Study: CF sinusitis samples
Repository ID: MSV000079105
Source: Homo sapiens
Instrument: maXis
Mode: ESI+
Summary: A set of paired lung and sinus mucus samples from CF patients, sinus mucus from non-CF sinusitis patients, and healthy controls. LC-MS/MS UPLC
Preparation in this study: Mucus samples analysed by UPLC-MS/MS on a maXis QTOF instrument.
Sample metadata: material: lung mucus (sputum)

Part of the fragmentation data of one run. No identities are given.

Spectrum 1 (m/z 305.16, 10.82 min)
strong (>30%): 91.05 212.24 213.25 288.13 305.16
medium (5-30%): 91.10

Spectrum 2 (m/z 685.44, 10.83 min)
strong (>30%): 136.00 158.96 167.27 198.52 200.96 216.92 226.96 260.90 273.13 298.92 329.25 375.94 434.89 508.82 530.37 672.76 683.59 685.43

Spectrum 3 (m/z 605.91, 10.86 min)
strong (>30%): 200.95 226.95 265.97
medium (5-30%): 129.99 135.01 158.96 197.97 266.96 268.96 269.14 284.30 285.30 336.93 359.22 404.21 461.39 540.85 559.25

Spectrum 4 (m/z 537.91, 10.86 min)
strong (>30%): 129.99 158.96 197.98 200.95 254.29
medium (5-30%): 135.01 178.98 195.07 226.96 265.97 298.92 364.22 482.54 492.55 520.57 535.40 536.33 537.66

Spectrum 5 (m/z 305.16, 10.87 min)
strong (>30%): 122.10 150.13 212.23 214.94 289.16 305.15
medium (5-30%): 91.05 212.54 276.15 305.20
weak (<5%): 112.32 239.43

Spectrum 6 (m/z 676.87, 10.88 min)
strong (>30%): 123.04 200.95 226.95 336.93 447.93
medium (5-30%): 129.99 135.00 157.99 202.96 222.12 228.96 231.04 403.16 466.02 563.15 613.58 642.90 675.10

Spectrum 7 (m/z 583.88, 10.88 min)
strong (>30%): 123.04 135.01 158.96 175.95 200.95 213.41 224.90 226.95 239.12 240.91 242.92 244.94 270.99 290.90 311.29 331.88 414.52 492.55

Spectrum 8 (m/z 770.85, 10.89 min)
strong (>30%): 226.95 294.94 362.93 430.92
medium (5-30%): 150.13 158.96 183.07 184.07 216.93 227.96 363.93 374.14 474.89 488.86 494.55 552.98 731.50 752.79

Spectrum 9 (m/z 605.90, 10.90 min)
strong (>30%): 200.95 226.95 265.96 336.93 401.95
medium (5-30%): 129.99 158.96 227.96 270.98 350.94 362.93 393.21 404.91 459.40 469.92 472.89 473.92 606.21

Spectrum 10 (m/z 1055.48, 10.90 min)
strong (>30%): 226.95 362.93 430.92
medium (5-30%): 226.98 294.94 311.01 430.98 431.93 432.94 838.83 851.82 855.81 919.87 923.82 923.87 953.73 967.23 1009.69

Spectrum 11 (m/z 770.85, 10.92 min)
strong (>30%): 226.95 362.93 430.92
medium (5-30%): 150.13 158.96 184.08 208.94 229.29 294.94 353.02 364.94 420.89 498.91 506.58 523.84 579.91 582.86 647.56

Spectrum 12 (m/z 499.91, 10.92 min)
strong (>30%): 158.97 226.95
medium (5-30%): 161.02 163.00 180.91 205.08 227.03 227.96 252.89 255.12 267.13 270.98 294.94 298.00 368.90 496.57 497.58 498.27

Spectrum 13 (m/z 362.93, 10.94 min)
strong (>30%): 158.97 226.95 363.25
medium (5-30%): 90.98 136.12 138.06 159.03 163.07 165.74 227.95 230.07 277.17 284.30 295.09 318.12 346.16 361.26 361.29

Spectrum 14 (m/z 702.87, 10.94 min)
strong (>30%): 226.95 362.93
medium (5-30%): 109.11 135.00 158.96 161.13 177.16 227.00 227.96 294.94 330.25 337.27 394.91 421.28 430.93 433.08 487.40 520.86

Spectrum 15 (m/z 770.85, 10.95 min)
strong (>30%): 226.95 362.93
medium (5-30%): 158.97 227.96 228.95 261.00 294.94 363.93 425.11 430.92 473.32 494.57 498.90 627.52 635.89 638.79 710.71 770.62

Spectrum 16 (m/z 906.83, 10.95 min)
strong (>30%): 226.96 362.93 430.92 498.91
medium (5-30%): 151.14 216.92 294.93 355.00 363.93 431.91 566.89 587.54 601.93 608.90 634.88 647.56 702.87 838.82

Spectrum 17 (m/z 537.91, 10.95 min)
strong (>30%): 129.99 158.97 200.95 492.55
medium (5-30%): 94.80 185.02 197.98 198.92 226.95 242.91 255.12 265.96 282.28 283.32 352.88 493.55 536.29 537.62

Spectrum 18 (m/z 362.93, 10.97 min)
strong (>30%): 90.98 158.97 161.02 226.95 240.06 363.25
medium (5-30%): 140.96 159.97 161.15 227.95 230.06 232.06 232.53 243.06 262.26 277.15 305.14

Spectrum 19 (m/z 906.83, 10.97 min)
strong (>30%): 184.08 216.92 226.96 294.94 362.93 430.92 498.91 566.89
medium (5-30%): 158.97 243.94 276.94 499.90 500.91 567.90 648.56 663.53 702.85 906.45

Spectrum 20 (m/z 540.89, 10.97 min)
strong (>30%): 92.56 200.95 492.54 493.55
medium (5-30%): 129.99 174.95 197.98 198.98 226.95 264.29 265.97 270.98 470.83 494.79 508.27 512.78 540.85 541.12

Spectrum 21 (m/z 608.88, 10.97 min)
strong (>30%): 200.95 226.95 270.98 336.93 404.92
medium (5-30%): 158.97 290.12 333.96 339.04 406.95 430.92 432.92 470.18 472.91 495.84 577.38 606.27 607.38

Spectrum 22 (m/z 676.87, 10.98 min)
strong (>30%): 200.95 226.95 265.97 336.93
medium (5-30%): 129.80 135.00 266.96 268.94 270.99 338.94 338.97 362.92 404.91 430.91 506.89 556.85 640.44 676.47

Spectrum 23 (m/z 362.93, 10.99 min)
strong (>30%): 90.98 158.97 226.95 363.25
medium (5-30%): 159.96 160.98 161.18 230.08 240.07 242.05 292.98 305.21 337.15
weak (<5%): 237.17

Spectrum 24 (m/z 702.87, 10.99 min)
strong (>30%): 226.95 362.93
medium (5-30%): 90.98 135.00 158.97 184.07 227.95 228.96 265.97 281.93 363.93 370.21 381.31 430.91 531.43 643.21 699.57 700.66

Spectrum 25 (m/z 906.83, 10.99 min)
strong (>30%): 226.95 362.93 430.92 431.92 498.90
medium (5-30%): 218.92 242.93 283.12 283.23 284.92 467.22 483.38 502.89 513.27 566.90 636.89 647.56 857.42

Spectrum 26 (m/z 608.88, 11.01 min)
strong (>30%): 135.01 200.95 226.95 336.93
medium (5-30%): 136.02 150.13 153.05 270.98 327.24 339.04 387.17 398.87 470.84 485.81 488.86 488.94 544.36 606.38

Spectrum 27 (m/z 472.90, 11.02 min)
strong (>30%): 150.13 158.97 172.12 200.95 242.94 244.94 301.18 361.19 471.34
medium (5-30%): 129.99 134.59 135.01 283.14 297.14 322.86 335.19 349.50 471.20

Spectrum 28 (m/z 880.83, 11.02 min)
strong (>30%): 159.96 200.95 216.92 226.95 227.96 253.14 265.95 336.93 401.94 404.91 430.92 472.91 494.57 494.60 613.12 626.93 811.68 838.86

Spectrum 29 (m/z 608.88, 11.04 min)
strong (>30%): 200.95
medium (5-30%): 129.99 135.00 158.97 197.97 201.29 226.95 249.26 265.96 268.94 270.98 283.27 321.24 441.30 451.88 471.40 488.84 608.57

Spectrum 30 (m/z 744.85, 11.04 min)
strong (>30%): 200.95 226.95 227.96 265.96 268.95 336.93 404.91 472.90
medium (5-30%): 124.05 184.08 266.97 268.93 379.92 401.94 556.47 591.46 626.81 710.47

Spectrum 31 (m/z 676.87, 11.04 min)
strong (>30%): 200.95 336.93
medium (5-30%): 135.01 137.06 151.13 226.95 227.97 264.27 265.96 270.98 333.95 344.92 403.26 404.91 406.94 465.31 539.18 660.68

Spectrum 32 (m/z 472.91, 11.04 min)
strong (>30%): 129.99 135.00 158.96 197.98 200.95 229.04 270.98 414.26 471.33
medium (5-30%): 106.95 198.95 203.34 298.92 330.90 339.91 403.37 433.22 471.29

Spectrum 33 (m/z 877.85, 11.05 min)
strong (>30%): 158.96 184.08 226.95 265.97 362.93 404.92
medium (5-30%): 134.10 148.00 336.91 401.94 469.92 472.91 480.86 494.57 540.90 657.62 706.84 742.59

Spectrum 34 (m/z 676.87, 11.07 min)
strong (>30%): 200.95 226.95
medium (5-30%): 135.00 137.09 150.13 158.97 162.94 201.96 245.08 270.98 336.92 362.93 400.91 404.93 483.29 514.90 663.47 673.65

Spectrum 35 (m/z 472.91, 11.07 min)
strong (>30%): 107.97 129.98 130.99 135.00 158.96 162.94 197.98 200.95 240.92 243.08 259.13 269.08 271.09 319.20 348.91 382.20 471.34 473.23

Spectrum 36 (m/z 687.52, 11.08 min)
strong (>30%): 619.53 620.53 685.44
medium (5-30%): 158.96 200.95 226.95 227.96 242.95 298.25 362.94 404.94 430.90 472.92 482.18 617.43 621.54 655.36 677.82

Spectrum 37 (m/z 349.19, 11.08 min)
strong (>30%): 349.19
medium (5-30%): 175.04 201.10 205.12 219.05 238.02 240.06 307.13

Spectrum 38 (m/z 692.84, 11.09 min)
strong (>30%): 216.93 226.95 265.97
medium (5-30%): 130.00 158.96 174.96 217.07 268.97 286.90 333.21 336.93 362.92 504.90 566.89 621.54 634.40 647.78 690.63

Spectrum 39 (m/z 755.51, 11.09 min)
strong (>30%): 184.08 226.95 619.53 620.53
medium (5-30%): 135.00 137.01 158.97 179.06 200.96 270.98 414.24 434.90 550.80 571.42 599.63 621.52 755.45 755.81

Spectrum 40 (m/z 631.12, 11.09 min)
strong (>30%): 226.95
medium (5-30%): 158.96 200.96 229.29 294.94 296.95 341.31 352.90 362.93 362.96 427.22 430.91 494.56 502.33 628.65 628.91 629.50 631.12

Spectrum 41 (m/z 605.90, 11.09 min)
strong (>30%): 200.95 226.95 265.97
medium (5-30%): 118.98 129.99 159.97 195.01 197.98 239.10 239.97 248.91 249.12 310.93 326.16 326.89 336.93 378.93 603.44

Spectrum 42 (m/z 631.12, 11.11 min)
strong (>30%): 226.95
medium (5-30%): 148.95 158.96 218.92 250.25 281.18 294.95 357.15 362.93 422.87 430.90 461.18 490.82 494.83 496.55 561.35 628.62 631.10

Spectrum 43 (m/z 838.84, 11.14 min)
strong (>30%): 226.95 294.94 362.93 430.92 498.90 566.89
medium (5-30%): 107.97 158.96 200.95 243.94 363.29 363.92 363.95 364.94 434.90 494.59 568.80 634.24

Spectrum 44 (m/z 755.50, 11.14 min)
strong (>30%): 619.53
medium (5-30%): 117.00 135.01 158.97 200.95 226.95 298.92 336.93 354.90 416.84 430.92 431.92 495.58 618.73 620.54 621.54 646.64 755.64

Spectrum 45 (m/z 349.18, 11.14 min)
strong (>30%): 349.18
medium (5-30%): 123.04 133.10 135.08 163.21 218.11 226.04 242.08 320.12 347.18 349.23 349.45

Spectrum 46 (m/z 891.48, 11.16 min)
strong (>30%): 226.95
medium (5-30%): 158.97 184.07 200.96 215.06 226.84 227.97 294.94 351.19 366.91 387.14 430.92 479.92 551.99 636.77 670.85 732.77 746.91

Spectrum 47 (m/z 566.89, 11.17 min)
strong (>30%): 158.96 226.95
medium (5-30%): 90.98 121.12 200.95 243.94 294.95 303.05 362.94 434.90 522.57 564.37
weak (<5%): 45.29 253.15 283.31 347.31 389.23 435.16

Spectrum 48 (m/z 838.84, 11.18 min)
strong (>30%): 226.95 362.93 430.91
medium (5-30%): 70.90 158.97 174.93 208.02 227.96 243.94 244.93 265.96 294.93 369.09 408.99 431.93 498.91 620.52 809.88

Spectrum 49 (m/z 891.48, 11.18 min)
strong (>30%): 226.95
medium (5-30%): 90.98 158.96 159.04 161.02 193.12 200.96 216.92 227.96 242.92 294.94 412.92 440.95 516.84 558.83 587.52 620.53 812.84

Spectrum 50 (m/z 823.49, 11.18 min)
strong (>30%): 158.96 226.95 619.53
medium (5-30%): 90.98 134.02 159.97 184.07 199.98 266.99 284.92 329.16 378.92 404.93 430.91 498.91 562.41 620.54 692.86

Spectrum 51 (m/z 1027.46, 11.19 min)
strong (>30%): 226.95 362.93 430.92
medium (5-30%): 158.97 181.68 294.94 296.00 298.02 301.10 362.88 364.93 427.14 494.65 498.90 608.87 621.54 629.41 674.27

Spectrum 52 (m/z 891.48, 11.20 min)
strong (>30%): 226.95
medium (5-30%): 158.96 227.95 228.95 293.13 294.94 362.92 396.87 422.08 430.90 498.90 619.52 620.53 623.06 624.85 703.64 712.85 760.63

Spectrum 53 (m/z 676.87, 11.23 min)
strong (>30%): 135.00 200.96 226.95 265.96 268.94 270.98 336.93 480.54
medium (5-30%): 90.98 132.99 160.97 197.98 281.95 296.17 362.92 404.93 445.27 496.33

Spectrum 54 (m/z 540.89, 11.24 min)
strong (>30%): 130.99 200.95 201.95 226.95
medium (5-30%): 119.09 129.99 135.00 197.98 202.99 210.08 268.97 269.30 270.99 343.25 351.17 442.22 482.53 493.55

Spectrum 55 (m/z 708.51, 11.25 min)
strong (>30%): 158.97 226.96 495.27 551.33 607.40 608.40 663.46 664.46
medium (5-30%): 162.05 218.92 227.96 232.89 265.97 270.97 336.95 495.33 592.61 665.46

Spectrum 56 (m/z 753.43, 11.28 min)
strong (>30%): 619.53 620.53 685.44 686.44
medium (5-30%): 158.96 159.97 218.93 226.95 336.93 369.90 423.96 621.54 687.43 710.41 711.38 751.50 751.54 753.51

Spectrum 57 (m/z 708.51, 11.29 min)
strong (>30%): 226.95 551.33 607.40 608.39 663.46 664.46
medium (5-30%): 136.12 158.96 200.95 201.96 285.02 439.18 440.16 522.23 608.53 609.40 665.46 667.25

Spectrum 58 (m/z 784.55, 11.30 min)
strong (>30%): 122.10 123.10 184.07 226.95
medium (5-30%): 90.98 118.12 124.09 132.99 270.98 378.92 516.84 551.37 605.91 607.39 608.88 647.56 663.46 782.58

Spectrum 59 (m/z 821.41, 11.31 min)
strong (>30%): 151.15 161.10 164.15 184.08 216.93 226.95 265.97 619.54 671.18 685.44 686.43 709.29
medium (5-30%): 239.96 368.89 388.19 430.92 641.77 660.83

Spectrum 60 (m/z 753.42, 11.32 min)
strong (>30%): 158.96 226.96 619.53 620.54 685.44 686.44 687.43 709.39 711.38
medium (5-30%): 265.96 310.94 329.24 361.28 430.92 434.90 494.56 647.87 749.53

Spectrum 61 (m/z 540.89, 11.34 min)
strong (>30%): 200.95 226.95 265.97
medium (5-30%): 129.99 135.00 158.97 266.99 270.98 301.21 312.87 457.30 466.86 479.06 488.84 509.56 520.60 538.43 538.60

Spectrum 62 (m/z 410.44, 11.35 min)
strong (>30%): 135.01 150.12 158.16 172.17 410.44
medium (5-30%): 135.04 158.24 159.51 176.00 193.09 264.97 301.16 324.15

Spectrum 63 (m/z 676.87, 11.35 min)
strong (>30%): 200.95 226.95 265.96 266.97 336.93
medium (5-30%): 135.00 158.97 201.39 270.98 271.02 271.98 337.92 349.99 401.94 447.91 468.88 538.81 573.55

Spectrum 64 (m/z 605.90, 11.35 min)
strong (>30%): 200.95 265.97
medium (5-30%): 128.96 129.99 158.97 197.08 201.96 226.95 230.93 268.26 268.93 283.31 336.92 415.18 434.91 502.87 568.01 605.58

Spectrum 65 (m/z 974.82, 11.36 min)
strong (>30%): 362.93 430.92 498.91 566.90 702.85
medium (5-30%): 106.95 174.93 199.04 226.96 294.94 365.95 465.24 634.88 635.88 717.30 760.33 770.85 802.27

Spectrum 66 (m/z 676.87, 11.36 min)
strong (>30%): 158.96 200.96 226.95 336.93 404.92 469.92 469.93 472.91 540.90 553.84
medium (5-30%): 265.96 323.17 380.90 430.91 474.94 608.54 608.85 676.65

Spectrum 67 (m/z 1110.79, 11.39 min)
strong (>30%): 158.96 226.95 430.90 498.91 515.31 566.89 566.89 702.87 774.06 820.78 838.85 874.72 894.74 929.23 940.70 968.35 999.91 1017.38

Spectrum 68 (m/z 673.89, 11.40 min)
strong (>30%): 90.98 150.13 158.96 200.95 226.95 333.95 336.92 401.94 404.91 430.92 469.92 472.91 474.92 494.94 671.57
medium (5-30%): 437.19 476.87 577.94

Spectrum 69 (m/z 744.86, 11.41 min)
strong (>30%): 158.97 226.95 401.95 404.91 469.91 472.90 608.88
medium (5-30%): 183.09 270.98 362.93 420.89 430.91 455.25 525.86 541.99 675.76 741.38 744.86

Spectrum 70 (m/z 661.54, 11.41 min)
strong (>30%): 661.54
medium (5-30%): 122.95 158.97 195.00 200.95 215.06 216.93 226.95 239.96 265.96 272.92 363.18 396.89 408.92 475.32 494.57 495.26 543.51

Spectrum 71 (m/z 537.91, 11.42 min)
strong (>30%): 129.99 197.98 200.95 226.95 254.28 264.27 265.97 282.31 339.26
medium (5-30%): 158.96 173.08 209.08 216.92 218.93 264.00 284.30 505.55 522.57

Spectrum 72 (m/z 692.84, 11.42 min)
strong (>30%): 158.96 216.92 226.95 227.97 295.15 336.93 352.90 354.11 354.89 362.93 376.90 495.34 592.88
medium (5-30%): 398.87 430.90 473.79 502.87 621.44

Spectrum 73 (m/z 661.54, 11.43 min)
strong (>30%): 226.95 661.54
medium (5-30%): 134.02 135.00 158.96 188.97 197.98 216.93 270.98 295.16 321.25 362.94 398.89 472.91 495.26 495.92 601.83 641.89

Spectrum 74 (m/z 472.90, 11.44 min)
strong (>30%): 129.99 135.00 200.96 201.00 249.18 252.09 265.97 270.99 386.24 471.34 472.85 473.28
medium (5-30%): 137.06 161.10 175.03 275.11 280.92 471.27
